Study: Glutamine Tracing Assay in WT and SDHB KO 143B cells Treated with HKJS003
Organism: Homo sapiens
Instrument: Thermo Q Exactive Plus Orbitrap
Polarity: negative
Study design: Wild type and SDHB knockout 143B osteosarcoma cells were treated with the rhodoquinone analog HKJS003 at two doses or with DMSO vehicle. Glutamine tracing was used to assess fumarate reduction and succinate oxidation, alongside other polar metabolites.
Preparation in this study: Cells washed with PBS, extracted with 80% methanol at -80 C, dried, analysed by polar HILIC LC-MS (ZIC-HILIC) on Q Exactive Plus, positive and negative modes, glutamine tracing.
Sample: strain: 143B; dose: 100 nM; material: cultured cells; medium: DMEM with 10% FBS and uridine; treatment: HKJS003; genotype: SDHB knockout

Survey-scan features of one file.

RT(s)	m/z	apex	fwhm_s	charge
535	242.080	1.1e5	10	-
535	191.093	9.8e4	14	-
535	192.066	9.0e4	6	-
536	303.053	6.1e4	21	-
538	217.083	1.4e5	13	-
538	164.115	7.8e4	6	-
538	223.096	7.7e4	10	-
538	151.075	6.7e4	13	-
538	195.033	5.7e4	10	-
540	149.035	1.2e5	10	-
540	158.081	9.3e4	39	-
540	354.073	7.5e4	10	-
540	269.089	6.2e4	9	-
540	124.006	6.0e4	7	-
540	449.108	5.5e4	13	-
541	107.052	3.2e5	6	-
541	98.035	1.4e5	14	-
541	146.054	1.4e5	13	-
541	212.094	1.3e5	11	-
541	272.054	1.0e5	11	-
541	185.046	8.5e4	10	-
541	247.094	7.8e4	9	-
541	102.037	7.5e4	17	-
541	172.957	7.4e4	6	-
541	252.110	7.1e4	6	-
541	125.023	7.0e4	17	-
541	111.008	6.6e4	11	-
541	188.093	6.6e4	6	-
541	112.998	6.2e4	10	-
541	140.034	5.6e4	10	-
541	189.041	5.6e4	6	-
541	233.078	8.0e4	7	-
542	256.020	1.1e5	7	-
542	152.038	1.1e5	9	-
542	146.027	9.2e4	16	-
542	72.008	7.4e4	40	-
542	153.091	6.4e4	7	-
542	133.065	6.2e4	6	-
542	173.117	5.7e4	13	-
542	218.068	5.5e4	9	-
543	428.016	1.4e5	10	-
543	362.032	7.6e4	6	-
543	473.147	6.0e4	10	-
544	113.043	1.4e5	19	-
544	576.161	8.1e4	9	-
544	157.013	5.8e4	9	-
545	107.052	4.9e5	10	-
545	73.028	4.6e5	9	-
545	131.083	3.6e5	10	-
545	89.042	3.0e5	13	-
545	273.038	1.7e5	19	-
545	259.023	1.5e5	10	-
545	429.013	1.4e5	11	-
545	427.020	1.2e5	11	-
545	136.039	9.1e4	13	-
545	105.018	7.2e4	20	-
545	260.024	6.2e4	13	1
545	393.095	1.5e5	10	-
545	341.005	6.3e4	6	-
547	103.039	3.0e5	17	-
547	154.050	2.4e5	14	-
547	99.007	2.1e5	14	-
547	136.990	1.7e5	19	-
547	264.946	1.3e5	19	-
547	790.140	1.0e5	7	-
547	159.102	7.5e4	29	-
547	145.086	7.4e4	21	-
547	94.992	6.9e4	14	-
547	74.031	6.7e4	6	-
547	437.961	6.5e4	14	-
547	604.131	5.5e4	9	-
548	134.061	3.7e5	32	-
548	323.029	3.6e5	12	1
548	192.017	2.9e5	10	-
548	314.042	2.6e5	13	-
548	232.010	1.7e5	9	-
548	202.945	1.7e5	17	-
548	120.980	1.3e5	9	-
548	123.036	1.3e5	13	-
548	169.097	1.2e5	44	-
548	74.992	1.2e5	44	-
548	789.142	1.1e5	14	-
548	421.065	9.4e4	7	-
548	75.035	9.1e4	9	-
548	158.924	8.7e4	7	-
548	144.110	6.5e4	10	-
548	330.031	5.8e4	7	-
548	97.028	5.6e4	9	-
548	606.141	6.4e4	14	-
548	345.023	5.8e4	10	-
549	96.976	1.8e5	36	-
549	121.036	1.0e5	11	-
549	246.935	8.8e4	17	-
549	494.047	6.0e4	13	-
550	243.099	1.3e5	30	-
550	380.027	9.4e4	9	-
550	684.052	8.8e4	14	1
550	632.070	5.4e4	13	1
551	304.036	4.1e5	12	1
551	131.083	3.8e5	122	-
551	322.045	3.1e5	10	-
551	317.028	1.4e5	9	-
551	131.070	1.0e5	44	-
551	755.075	9.0e4	13	-
551	493.027	8.8e4	13	-
551	83.013	6.9e4	19	-
551	467.151	1.5e5	10	1
552	614.137	3.6e5	12	1
552	402.995	1.5e5	7	-
552	613.140	1.1e5	11	-
552	164.115	8.7e4	32	-
553	360.016	4.9e5	13	1
553	628.057	2.4e5	16	-
554	495.183	3.5e5	9	1
554	304.537	8.6e4	10	-
554	416.966	8.0e4	7	-
554	352.057	7.2e4	16	-
554	213.149	6.7e4	19	-
554	192.066	6.5e4	14	-
554	481.167	4.6e5	9	1
554	509.198	2.2e5	10	1
554	508.987	1.8e5	6	1
554	629.055	1.7e5	15	1
554	248.957	1.1e5	10	-
554	460.087	6.5e4	11	-
555	357.000	2.2e5	7	1
555	380.945	2.0e5	7	1
555	173.117	6.3e4	6	-
555	114.901	5.8e4	34	-
555	360.971	5.7e4	10	-
557	268.916	4.9e5	10	-
557	202.072	4.3e5	43	-
557	246.968	3.3e5	11	-
557	258.038	2.4e5	11	-
557	173.008	1.9e5	12	-
557	228.957	9.5e4	13	-
557	219.088	7.4e4	14	-
557	190.972	5.8e4	14	-
557	145.086	5.5e4	19	-
557	239.105	1.0e5	14	-
557	232.084	9.0e4	4	-
557	458.977	7.5e4	6	-
558	320.029	4.3e5	7	-
558	160.051	3.9e5	33	-
558	216.089	2.7e5	34	-
558	134.071	2.4e5	22	-
558	188.057	2.3e5	33	-
558	94.003	2.2e5	6	-
558	166.061	1.9e5	20	-
558	139.050	1.9e5	27	-
558	111.055	1.8e5	50	-
558	203.093	1.6e5	24	-
558	174.078	1.6e5	24	-
558	135.067	1.4e5	17	-
558	76.003	1.4e5	7	-
558	191.093	1.4e5	27	-
558	155.035	1.4e5	14	-
558	164.082	1.4e5	36	-
558	205.072	1.3e5	14	-
558	199.062	1.3e5	32	-
558	239.016	1.1e5	12	-
558	108.044	1.1e5	42	-
558	185.046	1.1e5	20	-
558	324.946	1.1e5	9	-
558	115.014	1.0e5	7	-
558	123.030	1.0e5	6	-
558	111.008	9.6e4	23	-
558	170.046	9.5e4	19	-
558	172.070	8.9e4	19	-
558	118.004	8.8e4	12	-
558	315.013	8.7e4	9	-
558	188.093	8.6e4	14	-
558	190.062	8.3e4	13	-
558	158.054	8.3e4	12	-
558	127.075	8.2e4	19	-
558	212.057	7.5e4	14	-
558	93.045	7.4e4	6	-
558	282.111	7.3e4	12	-
558	227.105	7.1e4	24	-
558	108.032	6.6e4	12	-
558	281.116	6.0e4	20	-
558	249.089	6.0e4	13	-
558	164.065	5.8e4	7	-
558	227.068	5.7e4	12	-
558	188.082	5.5e4	6	-
558	476.075	1.2e5	7	1
558	482.089	1.0e5	6	-
560	152.034	1.9e5	12	-
560	481.092	1.6e5	7	-
560	259.064	1.4e5	10	-
560	286.132	1.2e5	12	-
560	199.073	9.4e4	16	-
560	287.129	8.5e4	13	-
560	445.123	2.7e5	7	1
560	450.140	1.3e5	7	-
561	104.033	4.8e5	10	-
561	103.998	7.7e4	19	-
561	162.041	6.6e4	10	-
561	131.044	6.0e4	10	-
561	232.953	5.6e4	7	-
